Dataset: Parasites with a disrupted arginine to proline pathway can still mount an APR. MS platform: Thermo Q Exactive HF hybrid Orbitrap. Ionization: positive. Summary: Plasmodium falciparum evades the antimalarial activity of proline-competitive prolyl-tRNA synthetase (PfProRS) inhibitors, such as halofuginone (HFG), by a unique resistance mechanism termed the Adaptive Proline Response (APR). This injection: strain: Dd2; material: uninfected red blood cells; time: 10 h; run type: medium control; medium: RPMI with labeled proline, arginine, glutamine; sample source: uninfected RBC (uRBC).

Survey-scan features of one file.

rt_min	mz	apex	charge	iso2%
2.94	196.170	2.9e6	-	-
2.94	195.088	1.8e6	-	-
2.94	142.123	4.9e5	-	-
2.94	309.227	5.7e5	-	-
2.94	118.065	4.2e5	-	-
2.96	153.077	5.6e5	-	-
2.97	265.003	1.1e6	-	-
2.98	100.076	2.8e6	-	-
2.98	195.088	1.9e6	-	-
2.98	187.225	5.3e5	1	-
2.99	118.065	3.9e5	-	-
3.00	201.232	4.5e5	-	-
3.01	125.090	1.6e6	-	-
3.01	265.003	1.3e6	-	-
3.02	118.065	4.4e5	-	-
3.02	100.076	2.7e6	-	-
3.02	165.112	5.4e5	-	-
3.03	195.088	2.0e6	-	-
3.03	153.077	5.7e5	-	-
3.05	250.987	3.6e6	-	-
3.05	100.076	3.0e6	-	-
3.06	100.076	2.8e6	-	-
3.06	74.096	1.0e6	-	-
3.06	74.060	5.7e5	-	-
3.06	195.088	2.0e6	-	-
3.06	118.065	4.3e5	-	-
3.06	197.173	4.0e5	-	-
3.07	153.077	6.2e5	-	-
3.08	196.170	2.9e6	-	-
3.09	220.118	3.3e6	-	-
3.09	153.077	5.8e5	-	-
3.12	165.112	6.8e5	-	-
3.12	118.065	4.2e5	-	-
3.12	168.065	4.0e5	-	-
3.13	250.987	3.3e6	-	-
3.13	220.118	3.2e6	1	1
3.13	195.088	2.0e6	-	-
3.13	265.003	1.1e6	-	-
3.13	347.123	7.0e5	1	-
3.13	338.050	6.6e5	-	-
3.13	153.077	5.9e5	-	-
3.13	340.047	5.7e5	-	-
3.13	713.066	4.4e5	-	-
3.13	446.053	4.1e5	-	-
3.13	715.063	3.9e5	1	54
3.15	444.056	3.9e5	-	-
3.16	187.225	5.5e5	-	-
3.18	197.173	4.0e5	-	-
3.19	118.065	4.3e5	-	-
3.20	198.185	3.7e6	-	-
3.20	697.210	2.0e6	1	27
3.20	195.088	1.5e6	-	-
3.20	674.133	7.5e5	-	-
3.22	100.076	2.9e6	-	-
3.22	198.185	3.4e6	1	-
3.22	97.040	8.9e5	-	-
3.22	187.225	4.2e5	-	-
3.23	632.170	5.3e5	-	-
3.25	158.027	8.0e5	-	-
3.25	118.065	4.1e5	-	-
3.26	74.096	4.8e5	-	-
3.27	195.088	1.0e6	-	-
3.27	97.040	8.6e5	-	-
3.29	216.085	5.4e5	-	-
3.29	669.152	4.0e5	-	-
3.30	158.027	8.4e5	-	-
3.30	118.065	4.0e5	-	-
3.31	614.180	3.5e6	1	-
3.31	654.148	2.7e6	-	-
3.31	653.142	1.9e6	-	-
3.31	74.352	1.3e6	-	-
3.31	195.088	1.2e6	-	-
3.31	650.157	5.5e5	-	-
3.31	154.042	4.5e5	-	-
3.32	125.090	1.4e6	-	-
3.35	74.096	4.6e5	-	-
3.35	198.185	3.3e6	-	-
3.35	196.170	2.4e6	-	-
3.37	667.184	2.6e6	1	-
3.37	655.152	1.1e6	1	-
3.37	666.132	7.5e5	-	-
3.37	657.202	5.8e5	-	-
3.37	668.146	5.3e5	1	39
3.37	74.463	4.7e5	-	-
3.37	74.574	3.9e5	-	-
3.37	74.096	5.2e5	-	-
3.38	158.027	9.3e5	-	-
3.40	102.128	1.1e6	-	-
3.41	195.088	1.2e6	-	-
3.41	74.096	4.8e5	-	-
3.43	74.352	7.6e5	-	-
3.44	125.090	1.6e6	-	-
3.44	74.096	5.4e5	-	-
3.45	669.192	4.2e5	-	-
3.45	100.076	2.7e6	-	-
3.45	196.170	2.5e6	-	-
3.45	102.128	1.3e6	-	-
3.46	198.185	3.4e6	-	-
3.46	195.088	1.3e6	-	-
3.46	74.352	1.1e6	-	-
3.46	667.140	6.7e5	-	-
3.46	153.077	4.3e5	-	-
3.47	195.088	1.5e6	-	-
3.47	118.065	4.0e5	-	-
3.48	74.096	5.2e5	-	-
3.50	196.170	2.5e6	-	-
3.50	198.185	3.3e6	-	-
3.50	153.077	5.0e5	-	-
3.50	201.232	3.9e5	-	-
3.51	125.090	9.7e5	-	-
3.51	74.096	6.8e5	-	-
3.51	125.091	9.3e5	-	-
3.52	74.096	5.9e5	-	-
3.52	118.065	4.3e5	-	-
3.53	250.987	5.8e5	-	-
3.53	115.095	5.6e5	-	-
3.54	195.088	1.6e6	-	-
3.54	100.076	2.9e6	-	-
3.54	102.128	1.3e6	1	-
3.54	74.096	7.7e5	-	-
3.54	153.077	5.0e5	-	-
3.55	196.170	2.7e6	-	-
3.57	158.027	1.0e6	-	-
3.58	250.987	7.5e5	-	-
3.60	102.128	1.4e6	-	-
3.61	227.175	6.1e5	-	-
3.62	196.170	2.6e6	-	-
3.62	250.987	1.1e6	-	-
3.62	125.090	6.9e5	-	-
3.62	100.076	2.8e6	-	-
3.64	195.088	1.6e6	-	-
3.64	158.027	7.3e5	-	-
3.65	74.096	7.2e5	-	-
3.65	198.185	3.6e6	-	-
3.65	250.988	1.4e6	-	-
3.65	227.175	8.2e5	1	-
3.65	153.077	5.3e5	-	-
3.67	250.988	1.4e6	-	-
3.67	187.225	8.3e5	-	-
3.68	102.128	1.2e6	-	-
3.69	118.065	5.3e5	-	-
3.69	74.096	4.0e5	-	-
3.70	198.185	3.8e6	1	-
3.70	196.170	2.7e6	-	-
3.70	250.988	1.5e6	-	-
3.70	195.088	1.5e6	-	-
3.71	102.128	1.3e6	-	-
3.72	187.225	8.9e5	-	-
3.73	196.170	2.7e6	-	-
3.73	118.065	5.2e5	-	-
3.73	195.088	1.5e6	-	-
3.74	250.988	1.8e6	-	-
3.75	74.096	6.7e5	-	-
3.77	100.076	2.9e6	-	-
3.77	195.088	1.5e6	-	-
3.77	153.077	4.5e5	-	-
3.78	158.027	1.1e6	-	-
3.79	102.128	1.2e6	-	-
3.79	195.088	1.5e6	-	-
3.79	74.096	6.2e5	-	-
3.79	153.077	4.5e5	-	-
3.81	187.225	1.1e6	-	-
3.82	100.076	2.9e6	-	-
3.82	250.987	1.8e6	-	-
3.82	195.088	1.6e6	-	-
3.82	74.096	6.0e5	-	-
3.83	211.071	9.1e5	-	-
3.84	153.077	4.9e5	-	-
3.85	123.056	3.0e6	-	-
3.86	250.987	1.9e6	-	-
3.86	195.088	1.6e6	-	-
3.86	153.077	5.3e5	-	-
3.87	100.076	2.9e6	-	-
3.87	187.225	1.1e6	-	-
3.87	170.081	6.1e5	-	-
3.89	102.128	1.1e6	-	-
3.89	74.096	5.6e5	-	-
3.89	118.065	4.6e5	-	-
3.90	100.076	2.7e6	-	-
3.90	102.128	8.8e5	-	-
3.91	250.987	2.1e6	-	-
3.91	187.225	1.2e6	-	-
3.91	100.076	2.9e6	-	-
3.92	158.027	8.9e5	-	-
3.92	198.185	3.6e6	1	-
3.93	196.170	2.4e6	-	-
3.93	170.081	1.0e6	1	-
3.93	265.003	8.2e5	-	-
3.93	74.096	5.4e5	-	-
3.93	314.087	4.2e5	-	-
3.93	195.088	1.5e6	-	-
3.93	632.170	6.1e5	1	9
3.94	151.096	4.9e5	-	-
3.94	685.173	4.7e5	-	-
3.94	118.065	3.9e5	-	-
3.95	74.096	4.9e5	-	-
3.96	187.225	1.4e6	-	-
3.96	118.065	4.8e5	-	-
3.97	74.096	6.6e5	-	-
3.98	250.987	1.9e6	-	-
3.98	187.225	1.3e6	-	-
3.99	158.027	8.7e5	-	-
3.99	118.065	4.3e5	-	-
4.00	692.228	8.6e5	1	10
4.00	745.231	5.9e5	1	30
4.00	100.076	2.8e6	-	-
4.00	151.096	1.2e6	-	-
4.01	198.185	3.5e6	1	-
4.01	114.091	3.2e6	-	-
4.02	102.128	7.7e5	-	-
4.03	198.185	3.3e6	-	-
4.03	187.225	1.5e6	-	-
4.03	151.096	1.4e6	-	-
4.03	195.088	1.4e6	-	-
4.03	153.077	4.2e5	-	-
4.04	114.092	2.3e6	-	-
4.04	100.076	2.7e6	-	-
4.05	196.170	2.5e6	-	-
4.05	250.987	1.8e6	-	-
4.05	198.185	3.5e6	1	-
4.05	187.225	1.6e6	-	-
4.05	151.096	1.4e6	-	-
4.05	195.088	1.3e6	-	-
4.06	279.093	1.2e6	-	-
4.07	250.987	1.8e6	-	-
4.07	195.088	1.3e6	-	-
4.07	347.123	1.1e6	1	-
4.08	100.076	2.5e6	-	-
4.08	153.077	4.0e5	-	-
4.09	100.076	2.5e6	-	-
4.09	151.096	1.4e6	-	-
4.11	151.096	1.3e6	-	-
4.13	195.088	1.2e6	-	-
4.13	177.043	4.5e5	-	-
4.13	118.065	4.2e5	-	-
4.14	250.987	1.8e6	-	-
4.14	279.093	1.3e6	-	-
4.14	139.050	4.3e5	-	-
4.16	198.185	3.4e6	1	-
4.17	250.987	1.7e6	-	-
4.18	100.076	2.6e6	-	-
4.18	74.096	5.7e5	-	-
4.18	130.159	4.3e5	-	-
4.19	187.225	2.3e6	-	-
4.19	177.043	5.2e5	-	-
4.20	158.027	9.3e5	-	-
4.20	118.065	4.6e5	-	-
4.22	139.050	2.4e6	-	-
4.22	121.040	1.4e6	1	-
4.23	187.225	2.3e6	-	-
4.23	158.027	9.7e5	-	-
4.25	250.987	1.4e6	-	-
4.25	102.128	7.2e5	-	-
4.25	144.081	4.6e5	-	-
4.25	118.065	4.4e5	-	-
4.25	618.155	7.9e5	1	-
4.25	654.132	5.9e5	1	34
4.26	139.050	2.4e6	1	-
4.26	130.159	6.0e5	-	-
4.26	671.158	4.0e5	-	-
4.27	187.225	2.3e6	-	-
4.27	118.065	4.7e5	-	-
4.27	141.000	4.0e5	-	-
4.27	250.987	1.6e6	-	-
4.27	74.096	5.5e5	1	-
4.28	144.081	5.4e5	-	-
4.28	177.043	5.4e5	-	-
4.28	195.123	5.1e5	-	-
4.29	250.987	1.4e6	-	-
4.29	102.128	6.7e5	-	-
4.30	108.081	3.9e5	1	-
4.31	198.185	3.3e6	-	-
4.31	196.170	2.4e6	-	-
4.31	118.065	4.7e5	-	-
4.31	144.081	4.5e5	-	-
4.32	114.092	7.5e5	-	-
4.32	100.076	2.6e6	-	-
4.32	102.128	6.5e5	-	-
4.33	196.170	2.3e6	-	-
4.33	195.088	8.2e5	-	-
4.33	177.043	5.5e5	-	-
4.35	118.065	5.6e5	-	-
4.35	114.092	6.8e5	-	-
4.36	187.225	3.5e6	-	-
4.36	102.128	7.1e5	-	-
4.37	650.181	2.4e6	-	-
4.37	74.096	6.6e5	1	-
4.37	139.050	4.2e5	-	-
4.37	704.188	4.3e5	-	-
4.38	158.027	1.4e6	-	-
4.38	141.000	5.5e5	-	-
4.39	195.123	2.4e6	-	-
4.39	130.159	1.2e6	-	-
4.39	703.184	1.1e6	-	-
4.39	651.185	8.6e5	-	-
4.40	187.225	3.3e6	-	-
4.41	250.988	1.5e6	-	-
4.42	158.027	1.3e6	-	-
4.43	198.185	3.3e6	-	-
4.43	195.123	2.6e6	1	-
4.43	196.170	2.4e6	-	-
4.43	130.159	1.6e6	-	-
4.43	141.000	5.1e5	-	-
4.45	102.128	7.2e5	-	-
4.45	177.043	6.5e5	-	-
4.45	393.050	4.7e5	-	-
4.45	202.217	5.4e5	-	-
4.46	130.159	1.7e6	-	-
4.46	102.128	7.4e5	-	-
4.47	114.091	5.3e5	-	-
4.48	100.076	2.4e6	-	-
4.48	114.091	5.4e5	-	-
4.49	74.096	6.4e5	-	-
4.50	130.159	2.1e6	-	-
4.50	250.987	1.4e6	-	-
4.50	102.128	7.4e5	-	-
4.51	158.027	1.5e6	-	-
4.51	198.185	3.3e6	-	-
4.51	196.170	2.3e6	-	-
4.51	216.085	9.5e5	-	-
4.51	118.065	7.0e5	-	-
4.52	141.000	6.7e5	-	-
4.52	198.185	3.2e6	-	-
4.53	118.065	7.3e5	-	-
4.53	100.076	2.7e6	-	-
4.54	202.216	6.9e5	-	-
4.54	177.043	5.1e5	-	-
4.55	100.076	2.5e6	-	-
4.55	74.096	4.6e5	-	-
4.56	130.159	2.5e6	-	-
4.57	100.076	2.5e6	-	-
4.57	196.170	2.3e6	-	-
4.57	216.085	1.1e6	-	-
4.57	102.128	7.5e5	-	-
4.59	202.216	7.8e5	-	-
4.59	177.043	4.9e5	-	-
4.59	74.096	4.8e5	-	-
4.60	158.027	1.9e6	-	-
4.60	216.085	1.1e6	-	-
4.61	114.091	4.3e5	-	-
4.63	139.050	5.2e5	-	-
4.63	74.096	5.8e5	-	-
4.64	130.159	3.1e6	-	-
4.64	102.128	7.9e5	-	-
4.65	114.091	4.4e5	-	-
4.65	118.065	9.1e5	1	-
4.65	141.000	6.9e5	-	-
4.66	550.629	9.2e5	1	8
4.66	125.090	7.7e5	-	-
4.66	196.170	2.2e6	-	-
4.66	158.027	1.9e6	-	-
4.67	522.597	7.4e5	1	8
4.67	202.217	1.1e6	-	-
4.67	186.217	6.2e5	-	-
4.68	118.065	8.6e5	-	-
4.69	102.128	7.6e5	-	-
4.69	198.185	3.3e6	-	-
4.70	118.065	8.1e5	-	-
4.71	139.050	2.5e6	-	-
4.71	250.987	1.0e6	-	-
4.72	186.217	5.6e5	-	-
4.72	74.096	4.6e5	1	-
4.72	100.076	2.3e6	-	-
4.73	158.027	2.3e6	1	-
4.73	182.081	5.5e5	-	-
4.74	150.055	1.7e6	-	-
4.74	139.050	1.4e6	-	-
4.74	141.000	7.5e5	1	-
4.75	244.263	1.1e6	-	-
4.76	182.081	1.4e6	-	-
4.76	102.128	7.3e5	-	-
4.76	186.224	1.5e6	-	-
4.77	150.055	2.6e6	1	-
4.77	202.217	1.5e6	-	-
4.77	298.346	5.0e5	1	-
4.78	250.988	9.9e5	-	-
4.78	186.217	8.2e5	-	-
4.78	186.218	9.5e5	-	-
4.79	182.081	1.3e6	1	-
4.79	102.128	7.8e5	-	-
4.79	202.217	1.9e6	-	-
4.79	304.299	6.2e5	-	-
4.79	125.090	5.4e5	-	-
4.80	198.185	3.3e6	-	-
4.80	196.170	2.3e6	-	-
4.80	332.331	6.4e5	-	-
4.80	216.085	1.2e6	-	-
4.80	168.065	6.2e5	-	-
4.81	186.228	8.1e5	-	-
4.82	202.216	2.1e6	1	-
4.83	330.300	1.6e6	1	-
4.83	272.294	6.1e5	1	-
4.83	286.274	6.0e5	1	-
4.83	358.331	4.9e5	-	-
4.83	316.284	4.2e5	1	-
4.83	74.096	6.6e5	-	-
4.84	100.076	2.5e6	-	-
4.84	158.027	2.2e6	1	6
4.84	141.000	8.5e5	-	-
4.84	196.170	2.4e6	-	-
